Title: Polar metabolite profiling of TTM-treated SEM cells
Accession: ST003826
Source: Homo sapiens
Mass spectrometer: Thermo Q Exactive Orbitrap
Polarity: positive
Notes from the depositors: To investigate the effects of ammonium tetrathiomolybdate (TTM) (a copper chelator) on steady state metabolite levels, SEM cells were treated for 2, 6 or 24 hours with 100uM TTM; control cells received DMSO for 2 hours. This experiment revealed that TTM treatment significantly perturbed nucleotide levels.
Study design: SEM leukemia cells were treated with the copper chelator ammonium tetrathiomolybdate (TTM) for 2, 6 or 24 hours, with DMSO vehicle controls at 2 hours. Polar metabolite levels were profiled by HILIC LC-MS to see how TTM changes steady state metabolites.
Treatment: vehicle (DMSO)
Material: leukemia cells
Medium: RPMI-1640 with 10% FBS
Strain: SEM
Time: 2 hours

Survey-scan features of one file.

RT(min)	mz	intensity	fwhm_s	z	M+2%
4.07	159.077	9.7e4	7	-	-
4.09	220.082	5.3e5	22	-	-
4.09	187.072	3.0e5	23	-	-
4.09	112.095	1.8e5	25	-	-
4.09	143.065	1.6e5	7	-	-
4.09	80.050	1.6e5	21	-	-
4.09	399.084	1.4e5	16	-	-
4.09	368.426	1.3e5	23	-	-
4.09	222.076	1.2e5	39	-	-
4.09	291.253	1.0e5	9	-	-
4.09	719.578	9.5e4	10	-	-
4.11	294.114	2.6e5	18	-	-
4.11	259.045	1.7e5	34	-	-
4.11	194.082	1.3e5	36	-	-
4.11	702.544	1.2e5	10	-	-
4.11	157.134	1.1e5	25	-	-
4.11	142.070	1.1e5	22	-	-
4.13	112.040	4.3e5	25	-	-
4.13	492.986	2.9e5	67	-	-
4.13	233.092	2.6e5	45	-	-
4.13	814.690	1.1e5	11	-	-
4.13	830.907	1.1e5	23	-	-
4.15	164.082	3.0e5	13	-	-
4.15	144.175	2.2e5	46	-	-
4.15	128.071	1.5e5	59	-	-
4.15	91.054	1.2e5	18	-	-
4.15	137.060	1.2e5	10	-	-
4.15	253.082	1.1e5	18	-	-
4.15	201.095	1.1e5	14	-	-
4.15	444.381	1.0e5	8	-	-
4.15	318.119	1.0e5	10	-	-
4.15	207.018	9.3e4	8	-	-
4.17	811.605	1.9e5	21	-	-
4.17	718.540	1.4e5	21	-	-
4.17	290.124	9.6e4	14	-	-
4.17	101.071	9.3e4	12	-	-
4.19	296.113	1.7e5	20	-	-
4.19	815.636	1.5e5	28	-	-
4.19	319.021	1.1e5	13	-	-
4.19	724.528	1.1e5	12	-	-
